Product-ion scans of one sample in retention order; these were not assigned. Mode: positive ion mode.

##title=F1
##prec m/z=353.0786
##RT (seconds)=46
87.0538 [0.325], 172.0832 [0.244], 179.1213 [0.249], 230.7885 [0.153], 248.8050 [0.187], 292.1182 [0.220], 296.1547 [0.330], 301.1736 [0.273], 304.7754 [0.402], 308.1997 [0.268],
313.9318 [0.153], 317.2406 [0.258], 319.2228 [0.201], 326.2039 [0.163], 327.9258 [0.153], 327.9690 [0.292], 328.9809 [0.220], 329.1581 [0.249], 334.3100 [0.278], 347.2037 [0.220],
351.1596 [0.211], 353.0808 [1.000]
//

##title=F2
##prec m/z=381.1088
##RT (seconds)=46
99.0018 [0.973], 183.1004 [0.744], 206.0107 [0.527], 223.1001 [0.906], 225.1074 [0.906], 233.1379 [1.000], 233.9094 [0.770], 239.0878 [0.595], 244.9758 [0.608], 269.9817 [0.703],
276.9230 [0.716], 290.1476 [0.946], 292.9138 [0.541], 309.9330 [0.838], 313.2102 [0.568], 314.8341 [0.662], 345.1695 [0.676], 350.2327 [0.838], 359.2742 [0.608], 361.1833 [0.595],
365.1418 [0.676], 372.9048 [0.622]
//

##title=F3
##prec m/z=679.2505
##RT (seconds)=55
305.1710 [0.057], 314.8409 [0.051], 333.2130 [0.047], 337.1042 [1.000], 338.1083 [0.087], 339.1061 [0.048], 350.7348 [0.054], 358.9312 [0.054], 365.1346 [0.849], 365.1840 [0.046],
366.1402 [0.183], 367.0851 [0.044], 368.1981 [0.048], 419.0665 [0.047], 425.0574 [0.054], 455.0512 [0.061], 479.1723 [0.044], 482.0441 [0.044], 503.0777 [0.051], 563.1888 [0.058],
600.2930 [0.052], 620.0411 [0.044]
//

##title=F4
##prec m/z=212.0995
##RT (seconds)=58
78.0728 [0.030], 95.0855 [0.023], 99.0453 [0.027], 105.0340 [0.251], 106.0358 [0.058], 110.0392 [0.025], 110.0558 [0.027], 120.0383 [0.025], 125.0619 [0.033], 133.0299 [0.024],
135.0805 [0.034], 149.0593 [1.000], 150.0635 [0.116], 150.0885 [0.047], 154.9317 [0.024], 165.0567 [0.041], 165.0864 [0.025], 166.0558 [0.023], 167.0678 [0.025], 170.0422 [0.034],
184.0605 [0.031], 195.1239 [0.051]
//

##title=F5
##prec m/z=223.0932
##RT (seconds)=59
82.0262 [0.337], 83.0465 [0.353], 137.0212 [0.217], 143.0356 [0.266], 151.0691 [0.250], 163.0825 [0.266], 164.0791 [0.348], 176.1380 [0.212], 177.8173 [0.272], 181.1407 [0.359],
183.0990 [0.250], 187.0988 [0.228], 195.1364 [0.223], 200.9689 [0.152], 201.9960 [0.370], 203.9387 [0.179], 205.0644 [0.326], 207.0704 [0.234], 207.1390 [0.250], 210.0559 [0.223],
220.2781 [0.315], 223.0961 [1.000]
//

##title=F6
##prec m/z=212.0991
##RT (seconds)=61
80.1165 [0.031], 85.9187 [0.033], 89.0608 [0.031], 93.0707 [0.029], 105.0330 [0.287], 106.0380 [0.045], 110.0684 [0.045], 121.0291 [0.036], 123.0464 [0.072], 135.0436 [0.028],
135.0944 [0.030], 146.0564 [0.036], 149.0189 [0.031], 149.0604 [1.000], 150.0350 [0.027], 150.0648 [0.106], 153.0595 [0.028], 154.8180 [0.029], 165.0482 [0.037], 177.0521 [0.048],
193.0456 [0.038], 195.1230 [0.051]
//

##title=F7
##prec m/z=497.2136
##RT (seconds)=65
98.9187 [0.055], 149.0650 [0.064], 170.0629 [0.050], 183.0978 [0.047], 185.0853 [0.126], 198.0769 [0.046], 203.0568 [0.045], 217.0975 [0.054], 233.0750 [0.079], 253.0969 [0.049],
261.1064 [0.051], 281.0975 [0.064], 283.1562 [0.057], 299.1140 [0.047], 312.1133 [0.052], 319.0344 [0.055], 337.1045 [1.000], 338.1103 [0.208], 347.1234 [0.056], 365.1329 [0.070],
408.1315 [0.056], 495.1021 [0.052]
//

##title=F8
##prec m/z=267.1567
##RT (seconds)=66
89.0589 [0.585], 107.0939 [0.521], 117.0881 [0.723], 122.0151 [0.553], 132.1005 [0.479], 151.0715 [0.649], 161.0933 [0.596], 163.0748 [0.500], 166.1557 [0.659], 169.0663 [0.574],
171.1143 [0.681], 173.1015 [0.532], 175.1132 [0.745], 202.0547 [0.543], 207.0642 [0.543], 209.0717 [0.723], 221.1492 [0.692], 231.1387 [0.521], 247.1082 [0.553], 249.1381 [0.681],
249.1623 [0.510], 267.1555 [1.000]
//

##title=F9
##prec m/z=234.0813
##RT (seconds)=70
81.0694 [0.464], 100.9935 [0.327], 102.0812 [0.198], 104.0265 [0.091], 144.9509 [0.042], 145.9939 [0.221], 171.1274 [0.232], 181.0872 [0.228], 195.0392 [0.167], 199.0601 [0.179],
199.0907 [0.194], 200.0991 [0.376], 204.0097 [0.175], 205.0388 [0.186], 214.1552 [0.213], 217.0506 [0.133], 217.1071 [0.156], 219.1231 [0.183], 220.8537 [0.091], 223.0630 [0.236],
225.8206 [0.175], 234.0846 [1.000]
//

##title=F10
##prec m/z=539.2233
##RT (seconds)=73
151.0422 [0.142], 166.1737 [0.170], 199.0994 [0.121], 216.9423 [0.156], 224.0944 [0.142], 225.1092 [0.279], 226.1045 [0.161], 227.1159 [0.135], 235.0812 [0.123], 238.0928 [0.113],
280.1750 [0.149], 301.1596 [0.132], 314.1888 [0.123], 335.1936 [0.125], 337.1027 [1.000], 338.1147 [0.601], 365.1302 [0.140], 411.1271 [0.132], 421.0139 [0.121], 480.9755 [0.147],
499.2330 [0.135], 503.2249 [0.111]
//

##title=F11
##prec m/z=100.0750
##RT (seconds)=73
97.6751 [0.277], 100.0742 [1.000]
//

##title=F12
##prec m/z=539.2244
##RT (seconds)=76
105.9963 [0.152], 149.0602 [0.140], 172.9840 [0.188], 183.1082 [0.140], 221.0725 [0.125], 224.8480 [0.137], 225.1114 [0.327], 241.1423 [0.140], 246.0940 [0.160], 281.0342 [0.150],
303.1223 [0.122], 311.1836 [0.122], 313.1398 [0.155], 315.1303 [0.205], 337.1039 [1.000], 338.1081 [0.215], 339.1119 [0.130], 357.0696 [0.127], 358.1184 [0.130], 366.1414 [0.127],
401.0786 [0.147], 437.1917 [0.145]
//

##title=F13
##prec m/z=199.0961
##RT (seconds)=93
83.0484 [0.340], 93.0707 [0.287], 95.0817 [0.282], 97.0651 [0.330], 97.9878 [0.367], 99.0414 [0.271], 117.0688 [0.372], 123.0803 [0.292], 137.0919 [0.372], 139.0718 [0.404],
141.0904 [0.351], 154.1188 [0.292], 163.0724 [0.553], 174.9713 [0.324], 175.9666 [0.335], 177.0203 [0.340], 179.0759 [0.287], 181.0792 [0.319], 181.1199 [0.282], 183.1050 [0.372],
189.0398 [0.287], 199.0943 [1.000]
//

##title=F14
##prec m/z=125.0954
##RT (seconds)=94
84.9632 [0.342], 97.1004 [0.415], 107.0878 [1.000], 108.0444 [0.349], 125.0961 [0.809]
//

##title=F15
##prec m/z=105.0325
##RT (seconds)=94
104.0954 [0.082], 104.2395 [0.219], 105.0326 [1.000], 105.0671 [0.212]
//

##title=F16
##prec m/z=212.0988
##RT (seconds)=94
88.0395 [0.034], 89.0646 [0.029], 95.0468 [0.030], 99.0473 [0.038], 105.0335 [0.529], 106.0369 [0.039], 114.0601 [0.026], 122.0613 [0.028], 147.1129 [0.030], 149.0603 [1.000],
149.1330 [0.033], 150.0613 [0.106], 151.0646 [0.026], 151.1155 [0.038], 153.1259 [0.040], 155.1521 [0.026], 167.1077 [0.060], 175.1501 [0.033], 193.1339 [0.030], 195.0655 [0.032],
195.1210 [0.067], 196.1262 [0.030]
//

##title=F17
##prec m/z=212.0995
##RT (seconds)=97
105.0332 [0.443], 106.0362 [0.038], 107.0898 [0.047], 111.0381 [0.043], 123.0405 [0.033], 131.9681 [0.033], 133.0642 [0.041], 139.0693 [0.033], 140.0509 [0.031], 149.0603 [1.000],
150.0645 [0.146], 151.0079 [0.031], 151.0641 [0.034], 153.0879 [0.044], 155.0677 [0.040], 157.1017 [0.031], 167.1024 [0.030], 169.0869 [0.032], 175.1105 [0.034], 193.1221 [0.033],
195.1048 [0.039], 195.1418 [0.034]
//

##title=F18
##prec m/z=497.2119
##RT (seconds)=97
153.0535 [0.084], 167.0356 [0.074], 167.0701 [0.122], 175.0290 [0.067], 180.1040 [0.063], 181.0951 [0.076], 185.0793 [0.070], 186.0912 [0.075], 197.0820 [0.082], 209.0808 [0.074],
261.1083 [0.107], 281.1393 [0.079], 283.1472 [0.067], 285.0637 [0.076], 336.3990 [0.063], 337.1041 [1.000], 338.1053 [0.220], 339.1122 [0.102], 347.1380 [0.063], 359.1192 [0.062],
365.1261 [0.069], 477.1420 [0.087]
//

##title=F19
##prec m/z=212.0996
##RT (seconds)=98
95.0867 [0.052], 104.8655 [0.027], 105.0339 [0.294], 106.0439 [0.037], 109.0281 [0.030], 111.0424 [0.029], 149.0604 [1.000], 150.0626 [0.159], 151.0704 [0.032], 155.1099 [0.040],
167.0666 [0.040], 167.1000 [0.031], 169.1336 [0.031], 170.0163 [0.037], 193.1588 [0.034], 195.0622 [0.034], 195.0995 [0.031], 195.1241 [0.036], 196.1039 [0.030], 198.9956 [0.044],
200.0344 [0.047], 202.0920 [0.051]
//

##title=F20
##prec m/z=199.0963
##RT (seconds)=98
87.0444 [0.551], 98.0743 [0.578], 111.1115 [0.496], 112.1174 [0.551], 123.0405 [0.431], 135.0782 [0.404], 138.0679 [0.394], 139.0747 [0.716], 140.0452 [0.440], 141.0534 [0.504],
145.1018 [0.615], 152.0626 [0.716], 153.0934 [0.477], 154.0250 [0.523], 155.0852 [0.734], 163.0749 [0.394], 180.0962 [0.587], 181.0845 [0.899], 181.1033 [0.661], 181.1220 [0.532],
183.1017 [1.000], 188.0871 [0.633]
//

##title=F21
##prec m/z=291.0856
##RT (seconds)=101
86.0975 [0.286], 101.0635 [0.307], 123.0457 [0.698], 132.1019 [0.307], 137.1050 [0.360], 139.0397 [1.000], 143.0499 [0.323], 147.0430 [0.317], 151.0960 [0.281], 161.0619 [0.291],
165.0555 [0.502], 166.0636 [0.286], 179.0680 [0.286], 189.1272 [0.328], 191.0732 [0.339], 251.0928 [0.370], 253.0274 [0.296], 261.0390 [0.349], 269.0841 [0.317], 275.2525 [0.354],
281.0574 [0.365], 291.0815 [0.677]
//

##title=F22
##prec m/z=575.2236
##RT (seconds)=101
163.0394 [0.109], 182.0489 [0.107], 200.8760 [0.127], 208.1474 [0.113], 226.1374 [0.113], 233.0783 [0.139], 257.1418 [0.131], 261.1122 [0.214], 262.1449 [0.154], 279.0814 [0.119],
293.7750 [0.107], 297.1714 [0.115], 299.0522 [0.109], 325.0666 [0.119], 337.1041 [0.416], 337.9835 [0.131], 338.1020 [0.176], 365.1377 [1.000], 366.1404 [0.111], 367.1310 [0.107],
528.3690 [0.109], 560.1362 [0.127]
//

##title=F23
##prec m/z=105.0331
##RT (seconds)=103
88.0245 [0.264], 105.0341 [1.000]
//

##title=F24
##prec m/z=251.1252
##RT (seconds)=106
97.0220 [0.551], 127.0841 [0.667], 133.9647 [0.667], 136.0735 [0.638], 151.0788 [0.522], 152.1117 [0.638], 153.0324 [0.783], 162.0889 [0.087], 175.0923 [0.985], 190.8506 [0.275],
197.0738 [0.710], 197.1324 [0.609], 199.0825 [0.783], 207.0961 [0.681], 215.1279 [0.609], 217.1853 [0.710], 222.1051 [1.000], 228.9620 [1.000], 229.0101 [0.768]
//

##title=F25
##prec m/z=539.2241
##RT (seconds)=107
93.0209 [0.105], 149.0577 [0.082], 151.0324 [0.106], 173.1486 [0.090], 179.0759 [0.076], 179.2222 [0.081], 181.0498 [0.103], 185.0786 [0.099], 223.0897 [0.105], 225.1094 [0.425],
226.1173 [0.088], 239.1245 [0.108], 253.1000 [0.085], 277.1090 [0.076], 283.1072 [0.099], 305.1432 [0.078], 337.1045 [1.000], 338.1062 [0.432], 339.1120 [0.154], 365.1409 [0.135],
499.0153 [0.085], 537.6988 [0.085]
//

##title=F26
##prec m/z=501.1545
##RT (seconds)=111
137.0576 [0.329], 157.0844 [0.212], 163.0801 [0.257], 171.1041 [0.205], 173.0781 [0.171], 177.0177 [0.236], 188.1281 [0.277], 199.0714 [0.182], 223.0958 [0.240], 228.0877 [0.175],
233.0805 [0.192], 244.0712 [0.219], 261.1033 [0.205], 262.0774 [0.219], 268.0685 [0.243], 283.1540 [0.192], 299.0488 [0.171], 323.1450 [0.229], 325.1026 [0.178], 330.9818 [0.199],
337.1144 [0.212], 501.1612 [1.000]
//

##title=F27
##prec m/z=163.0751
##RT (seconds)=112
80.9334 [0.223], 97.0299 [0.027], 99.9674 [0.259], 105.0336 [0.478], 117.0645 [0.245], 119.0516 [0.174], 123.0759 [0.085], 127.0460 [0.303], 127.0930 [0.219], 129.0186 [0.344],
145.0611 [0.179], 156.0149 [0.263], 163.0771 [1.000]
//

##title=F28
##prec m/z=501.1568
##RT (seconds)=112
137.0567 [0.476], 147.0767 [0.278], 149.0602 [0.238], 153.9733 [0.286], 185.0814 [0.246], 188.0026 [0.329], 188.1362 [0.218], 209.0795 [0.238], 223.0363 [0.282], 225.1163 [0.294],
242.1310 [0.246], 261.1060 [0.226], 263.0791 [0.238], 283.1207 [0.226], 289.1123 [0.254], 296.1032 [0.262], 299.1469 [0.369], 318.0801 [0.242], 355.1078 [0.417], 369.1141 [0.226],
381.1024 [0.294], 501.1557 [1.000]
//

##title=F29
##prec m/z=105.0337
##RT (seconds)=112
104.1096 [0.335], 104.9938 [0.218], 105.0332 [1.000], 105.0691 [0.590], 105.1140 [0.287]
//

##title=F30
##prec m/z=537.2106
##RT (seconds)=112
118.0862 [0.119], 132.1053 [0.054], 133.0483 [0.065], 155.1372 [0.054], 164.0435 [0.057], 179.0573 [0.059], 188.1362 [0.061], 207.1048 [0.056], 223.0951 [0.080], 225.1117 [0.319],
237.0756 [0.068], 242.1712 [0.067], 305.0634 [0.122], 313.1678 [0.061], 337.1046 [1.000], 338.1106 [0.094], 339.1107 [0.061], 347.0443 [0.054], 365.1378 [0.065], 401.0506 [0.058],
470.5524 [0.054], 489.2018 [0.055]
//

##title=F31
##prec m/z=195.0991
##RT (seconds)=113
89.0581 [0.301], 95.0855 [0.364], 99.0414 [0.175], 102.1013 [0.248], 105.0304 [0.228], 118.0927 [0.204], 124.0459 [0.267], 127.0594 [0.340], 133.0872 [0.194], 136.0782 [0.248],
137.0611 [0.345], 145.0300 [0.170], 151.0374 [0.417], 151.1058 [0.311], 163.0749 [0.291], 165.0609 [0.199], 174.0208 [0.335], 176.1038 [0.291], 177.0230 [0.262], 177.1129 [0.359],
179.0966 [0.315], 195.0988 [1.000]
//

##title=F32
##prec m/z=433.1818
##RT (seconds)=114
106.0392 [0.086], 118.0841 [0.085], 124.0835 [0.090], 133.0688 [0.091], 163.0850 [0.164], 164.9893 [0.103], 165.0914 [0.113], 218.1431 [0.134], 223.0926 [0.643], 223.1266 [0.115],
225.1120 [0.184], 226.1104 [0.083], 231.1146 [0.096], 233.0805 [1.000], 234.0835 [0.132], 243.0318 [0.107], 253.9418 [0.102], 265.0692 [0.086], 272.0627 [0.125], 284.2656 [0.120],
345.1507 [0.112], 388.1584 [0.090]
//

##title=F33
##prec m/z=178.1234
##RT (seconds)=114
77.9060 [0.202], 99.0848 [0.243], 113.1025 [0.261], 118.0840 [0.162], 119.0957 [0.107], 120.0548 [0.239], 132.1006 [0.077], 133.0597 [0.239], 136.1059 [0.162], 137.0374 [0.213],
141.0903 [0.210], 142.0954 [0.257], 143.1092 [0.243], 144.0978 [0.085], 160.0983 [0.261], 161.0555 [0.151], 161.0782 [0.254], 163.0089 [0.217], 178.1269 [1.000]
//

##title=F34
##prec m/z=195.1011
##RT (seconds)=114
82.0244 [0.547], 91.0509 [0.316], 99.0789 [1.000], 99.0927 [0.325], 107.0713 [0.479], 115.0792 [0.308], 121.0684 [0.461], 131.1064 [0.470], 133.0895 [0.427], 135.0412 [0.179],
136.0747 [0.539], 139.1280 [0.461], 146.0611 [0.436], 152.9906 [0.376], 154.0916 [0.513], 159.0988 [0.410], 167.0717 [0.316], 172.9786 [0.291], 176.9806 [0.273], 177.0939 [0.539],
181.0738 [0.461], 195.0982 [0.974]
//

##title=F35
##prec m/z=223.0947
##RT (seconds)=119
94.0534 [0.066], 97.0319 [0.050], 110.0768 [0.059], 117.0711 [0.054], 127.1111 [0.051], 135.0622 [0.048], 149.0587 [0.075], 151.0717 [0.048], 163.1106 [0.044], 179.0070 [0.052],
180.1230 [0.049], 184.0041 [0.051], 186.9006 [0.056], 187.1289 [0.055], 195.1255 [0.044], 202.0866 [0.045], 205.0874 [0.107], 206.0507 [0.053], 206.1135 [0.052], 207.1001 [0.052],
210.8521 [0.048], 223.0961 [1.000]
//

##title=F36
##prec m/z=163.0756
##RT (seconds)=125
81.0694 [0.388], 99.0255 [0.414], 103.0515 [0.325], 105.0329 [0.490], 106.0311 [0.299], 111.0803 [0.338], 123.0869 [0.350], 127.0774 [0.325], 128.0405 [0.325], 129.0502 [0.274],
129.0898 [0.299], 139.0296 [0.376], 139.9819 [0.458], 140.9771 [0.350], 141.0031 [0.312], 143.9929 [0.452], 144.0740 [0.376], 146.1044 [0.115], 147.0816 [0.318], 163.0771 [1.000]
//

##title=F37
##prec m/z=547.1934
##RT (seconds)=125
132.1053 [0.058], 133.1629 [0.076], 149.0579 [0.090], 152.1313 [0.049], 167.0461 [0.054], 173.1016 [0.059], 177.0494 [0.051], 203.0823 [0.049], 233.0782 [0.155], 234.0844 [0.049],
257.1100 [0.064], 283.1274 [0.063], 283.1541 [0.057], 291.0838 [0.056], 327.1774 [0.053], 337.1045 [1.000], 338.1079 [0.252], 339.1196 [0.053], 365.1340 [0.089], 387.0940 [0.058],
444.2440 [0.050], 527.0018 [0.059]
//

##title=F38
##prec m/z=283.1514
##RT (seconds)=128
81.0335 [0.257], 87.0425 [0.274], 89.0626 [0.265], 99.0432 [0.288], 109.0663 [0.265], 111.0800 [0.292], 117.0558 [0.274], 173.0973 [0.323], 177.1092 [0.283], 179.0917 [0.288],
191.1774 [0.270], 205.1183 [0.274], 207.1017 [0.412], 221.0397 [0.261], 221.1195 [0.438], 248.2375 [0.261], 249.0775 [0.469], 264.1296 [0.319], 265.1457 [0.394], 267.1519 [0.283],
281.1549 [0.354], 283.1516 [1.000]
//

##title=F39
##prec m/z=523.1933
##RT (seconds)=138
145.0469 [0.061], 167.0668 [0.072], 168.0420 [0.063], 169.0562 [0.065], 195.1016 [0.077], 206.1506 [0.061], 209.0769 [0.176], 209.1550 [0.107], 214.1205 [0.061], 250.0609 [0.065],
251.1277 [0.148], 264.1606 [0.063], 265.1469 [0.090], 300.7875 [0.063], 335.1768 [0.061], 337.1048 [1.000], 338.1060 [0.285], 339.1076 [0.091], 340.1837 [0.063], 347.1335 [0.061],
437.1006 [0.063], 452.6633 [0.069]
//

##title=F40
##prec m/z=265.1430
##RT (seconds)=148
95.0487 [0.221], 99.0433 [0.218], 138.0586 [0.194], 141.0880 [0.173], 149.0238 [0.212], 150.0666 [0.200], 153.0890 [0.191], 183.1125 [0.260], 185.1368 [0.191], 189.0923 [0.218],
191.0731 [0.209], 193.0885 [0.299], 199.1089 [0.185], 202.0469 [0.191], 203.1078 [0.194], 211.1175 [0.236], 222.0874 [0.206], 236.1277 [0.176], 245.1064 [0.233], 247.0435 [0.194],
249.1466 [0.191], 265.1413 [1.000]
//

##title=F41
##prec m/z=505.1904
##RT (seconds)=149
127.0392 [0.811], 133.1012 [0.575], 163.0579 [0.984], 174.1230 [0.590], 181.0867 [0.914], 209.1523 [0.732], 211.0973 [0.551], 215.0696 [0.708], 235.0965 [0.614], 251.1211 [0.788],
265.1077 [0.662], 267.1513 [0.606], 271.1150 [0.543], 272.1087 [0.559], 283.0203 [0.551], 289.0346 [0.543], 293.1371 [0.929], 304.0920 [0.543], 307.1151 [1.000], 308.1751 [0.551],
487.1551 [0.693], 503.2115 [0.677]
//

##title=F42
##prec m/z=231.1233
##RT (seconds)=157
93.0707 [0.192], 105.0338 [0.253], 105.0671 [0.197], 111.0822 [0.380], 121.0652 [0.177], 141.0574 [0.163], 147.0840 [0.172], 167.1024 [0.183], 170.1174 [0.211], 172.1014 [0.161],
175.0915 [0.304], 185.1143 [0.217], 189.1081 [0.183], 191.0567 [0.223], 195.1031 [0.166], 197.1161 [0.265], 213.1105 [0.330], 213.1337 [0.163], 214.0738 [0.172], 214.1409 [0.251],
218.0798 [0.155], 231.1247 [1.000]
//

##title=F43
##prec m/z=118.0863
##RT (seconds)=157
99.0414 [0.131], 118.0859 [1.000]
//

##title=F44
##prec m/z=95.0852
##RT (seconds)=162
80.8744 [0.159], 95.0847 [1.000]
//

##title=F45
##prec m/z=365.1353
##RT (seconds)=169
97.0455 [0.155], 111.0821 [0.155], 131.0450 [0.184], 149.0974 [0.201], 151.1075 [0.167], 165.0583 [0.146], 167.0711 [0.425], 181.0471 [0.255], 189.1026 [0.158], 191.1061 [0.155],
243.1434 [0.153], 249.1152 [0.146], 268.0514 [0.143], 285.1813 [0.148], 292.2131 [0.163], 299.1174 [0.172], 305.1917 [0.146], 329.2336 [0.158], 331.1950 [0.223], 346.2041 [0.184],
348.1931 [0.143], 365.1399 [1.000]
//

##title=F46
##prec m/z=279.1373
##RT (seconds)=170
117.0663 [0.535], 135.0806 [0.458], 136.0596 [0.535], 143.0475 [0.521], 154.0572 [0.444], 159.0513 [0.444], 212.0752 [0.424], 222.1526 [0.569], 225.0904 [1.000], 225.1431 [0.465],
234.9350 [0.535], 236.1187 [0.431], 243.1280 [0.458], 243.1619 [0.813], 245.0193 [0.535], 245.1452 [0.709], 251.0960 [0.486], 258.0856 [0.444], 261.2189 [0.486], 263.1375 [0.556],
267.0918 [0.500], 279.1357 [0.882]
//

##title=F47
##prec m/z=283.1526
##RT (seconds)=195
89.0570 [0.116], 95.0552 [0.107], 97.0592 [0.122], 99.0458 [0.119], 123.0427 [0.220], 131.0518 [0.117], 147.0839 [0.106], 163.0765 [0.121], 164.1071 [0.106], 169.1015 [0.106],
178.1301 [0.106], 183.1025 [0.109], 219.1319 [0.106], 225.1370 [0.107], 229.1605 [0.167], 243.2271 [0.111], 254.0920 [0.106], 258.8115 [0.117], 264.1573 [0.114], 269.1427 [0.112],
281.1240 [0.111], 283.1541 [1.000]
//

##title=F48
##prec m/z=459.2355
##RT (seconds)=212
86.0938 [0.071], 109.0676 [0.083], 115.0431 [0.062], 127.0752 [0.150], 143.1022 [0.068], 153.0906 [0.081], 185.0814 [0.072], 196.0893 [0.073], 201.1607 [0.064], 225.1551 [0.062],
233.0786 [1.000], 234.0816 [0.278], 249.1455 [0.233], 251.1273 [0.135], 285.0808 [0.067], 293.0941 [0.065], 306.1720 [0.063], 405.1874 [0.074], 409.2624 [0.124], 423.1541 [0.070],
427.2688 [0.073], 439.2635 [0.110]
//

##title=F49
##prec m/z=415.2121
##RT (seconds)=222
99.0453 [0.359], 102.8761 [0.368], 107.0508 [0.479], 123.0810 [0.569], 125.0948 [0.512], 131.0518 [0.517], 137.0976 [0.747], 177.0901 [0.464], 187.1109 [0.407], 189.0903 [0.402],
209.1108 [0.560], 213.1223 [0.392], 269.1383 [0.359], 295.2275 [0.541], 307.1667 [1.000], 308.1695 [0.402], 349.1922 [0.459], 359.2679 [0.679], 377.2733 [0.450], 379.2075 [0.517],
395.2774 [0.426], 413.1793 [0.866]
//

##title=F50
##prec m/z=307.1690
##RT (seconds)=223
107.0878 [0.670], 109.0344 [0.779], 113.0597 [0.593], 118.0625 [0.559], 119.0841 [0.576], 141.0456 [0.585], 147.1177 [0.559], 149.1015 [0.576], 155.1075 [0.610], 161.0934 [1.000],
163.1097 [0.687], 167.0333 [0.559], 170.1070 [0.593], 190.1346 [0.568], 203.0540 [0.576], 205.9963 [0.568], 225.1529 [0.568], 235.0874 [0.559], 271.1605 [0.966], 273.1887 [0.712],
291.1211 [0.839], 305.1699 [0.585]
//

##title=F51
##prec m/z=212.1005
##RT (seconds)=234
97.0669 [0.030], 99.0444 [0.054], 100.0470 [0.039], 105.0337 [0.295], 106.0378 [0.044], 107.0858 [0.028], 111.0844 [0.025], 124.0991 [0.026], 135.1149 [0.055], 137.0943 [0.025],
138.0447 [0.026], 143.0785 [0.024], 149.0602 [1.000], 149.0931 [0.047], 150.0639 [0.154], 153.0916 [0.026], 157.1010 [0.025], 175.1483 [0.067], 176.1550 [0.026], 193.1216 [0.025],
193.1609 [0.024], 195.1431 [0.048]
//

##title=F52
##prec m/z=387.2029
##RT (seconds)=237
107.0854 [0.283], 167.0792 [0.344], 181.0873 [0.388], 182.1347 [0.290], 207.1048 [0.283], 209.1495 [0.352], 221.1516 [0.417], 269.1358 [0.391], 279.1678 [0.315], 293.1788 [0.373],
305.0842 [0.304], 333.2036 [0.427], 335.2155 [0.489], 341.0969 [0.283], 351.2165 [0.898], 352.2188 [0.370], 353.2004 [0.337], 353.2312 [0.417], 369.1829 [0.486], 369.2625 [0.540],
385.2278 [0.370], 387.2023 [1.000]
//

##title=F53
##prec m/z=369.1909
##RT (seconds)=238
97.0664 [0.221], 99.0453 [0.219], 105.0327 [0.193], 132.1035 [0.341], 132.1216 [0.152], 139.9405 [0.160], 141.0896 [0.314], 143.0855 [0.138], 149.0594 [0.572], 163.0776 [0.152],
164.0791 [0.142], 185.1183 [0.302], 191.0731 [0.142], 211.0952 [0.590], 248.1375 [0.146], 258.1660 [0.144], 305.3064 [0.146], 308.1890 [0.150], 335.1926 [0.333], 335.2236 [0.148],
337.2054 [0.199], 367.2110 [1.000]
//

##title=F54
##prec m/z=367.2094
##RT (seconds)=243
83.0901 [0.151], 117.1077 [0.153], 124.1124 [0.139], 132.0998 [0.355], 138.1265 [0.135], 143.0690 [0.137], 151.1059 [0.149], 173.0965 [0.137], 173.1217 [0.161], 180.9724 [0.143],
194.1133 [0.143], 231.1028 [0.184], 261.1098 [0.192], 265.1598 [0.143], 268.1600 [0.137], 293.1861 [0.133], 305.1990 [0.143], 323.1595 [0.135], 346.2636 [0.133], 365.1324 [0.635],
365.2288 [0.151], 367.2127 [1.000]
//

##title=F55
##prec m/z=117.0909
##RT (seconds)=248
100.0747 [0.500], 117.0940 [1.000]
//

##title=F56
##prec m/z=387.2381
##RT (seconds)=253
95.0497 [0.132], 97.0999 [0.239], 119.0864 [0.182], 125.0960 [0.306], 143.1030 [0.203], 151.1278 [0.135], 165.1311 [0.132], 171.1032 [0.199], 184.0741 [0.137], 189.1142 [0.350],
211.1321 [0.227], 223.1244 [0.156], 227.1273 [0.203], 245.1378 [0.135], 283.0974 [0.145], 333.2052 [0.143], 351.2225 [0.162], 353.2240 [0.133], 369.1942 [0.211], 369.2313 [0.212],
369.2615 [0.169], 387.2375 [1.000]
//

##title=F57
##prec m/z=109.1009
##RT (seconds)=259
99.0078 [0.020], 109.1001 [1.000]
//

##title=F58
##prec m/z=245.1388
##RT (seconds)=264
79.0560 [0.408], 95.0526 [0.422], 97.0984 [0.320], 99.0868 [0.320], 105.0324 [0.449], 107.0858 [0.401], 117.0667 [0.401], 117.9955 [0.442], 120.0813 [0.422], 124.0879 [0.347],
129.0569 [0.401], 136.1222 [0.442], 147.0623 [0.490], 153.0916 [0.340], 183.1059 [0.517], 191.1198 [0.401], 211.1002 [0.326], 212.1064 [0.347], 229.1335 [0.367], 229.1525 [0.354],
241.0743 [0.415], 245.1366 [1.000]
//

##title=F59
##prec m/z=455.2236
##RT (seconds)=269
95.0893 [0.106], 99.0442 [0.103], 101.0600 [0.194], 107.0836 [0.083], 131.0869 [0.075], 184.0631 [0.087], 187.1122 [0.075], 195.1040 [0.075], 216.0997 [0.076], 261.1108 [0.153],
265.1568 [0.076], 290.1574 [0.096], 299.1172 [0.081], 307.1776 [0.082], 317.0673 [0.079], 419.2656 [0.095], 437.2273 [0.135], 452.2750 [0.111], 453.2087 [0.152], 453.2420 [0.219],
453.2776 [0.204], 455.2260 [1.000]
//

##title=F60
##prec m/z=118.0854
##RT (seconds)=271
114.8490 [0.014], 118.0869 [1.000]
//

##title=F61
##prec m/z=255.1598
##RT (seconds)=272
105.0343 [0.275], 117.0892 [0.153], 117.1038 [0.075], 121.0662 [0.069], 121.1078 [0.121], 126.0955 [0.074], 137.0979 [0.138], 139.0413 [0.068], 139.1139 [0.084], 149.0576 [0.120],
150.8932 [0.070], 151.1511 [0.105], 159.1118 [0.089], 163.0756 [1.000], 163.1459 [0.076], 164.0753 [0.116], 175.1515 [0.073], 195.1394 [0.135], 203.0992 [0.086], 239.1310 [0.257],
249.8877 [0.075], 255.1579 [0.173]
//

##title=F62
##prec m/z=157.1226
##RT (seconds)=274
83.0682 [0.291], 83.0845 [0.405], 93.0706 [0.279], 97.0670 [0.342], 97.0983 [0.310], 98.0408 [0.367], 121.1012 [0.399], 139.1116 [0.323], 140.8212 [0.184], 152.0209 [0.304],
157.1245 [1.000]
//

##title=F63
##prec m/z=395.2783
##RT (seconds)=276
107.9990 [0.375], 123.0794 [0.439], 127.0773 [0.659], 139.1116 [0.566], 149.0958 [0.419], 151.1116 [0.385], 170.1218 [0.571], 179.0493 [0.542], 183.1327 [0.361], 187.1124 [0.434],
189.1240 [0.546], 235.1696 [0.361], 239.1610 [0.405], 279.2009 [0.542], 283.2110 [0.429], 295.2246 [0.712], 341.2441 [0.522], 359.2213 [0.600], 359.2549 [1.000], 375.2113 [0.419],
377.2681 [0.883], 395.2831 [0.561]
//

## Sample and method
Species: Homo sapiens
MS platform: maXis
Preparation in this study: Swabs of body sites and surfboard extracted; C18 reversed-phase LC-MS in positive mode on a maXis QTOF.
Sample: material: skin swab: Head; method: C18 reversed phase, positive mode, maXis
Study: Surferbiome Ireland
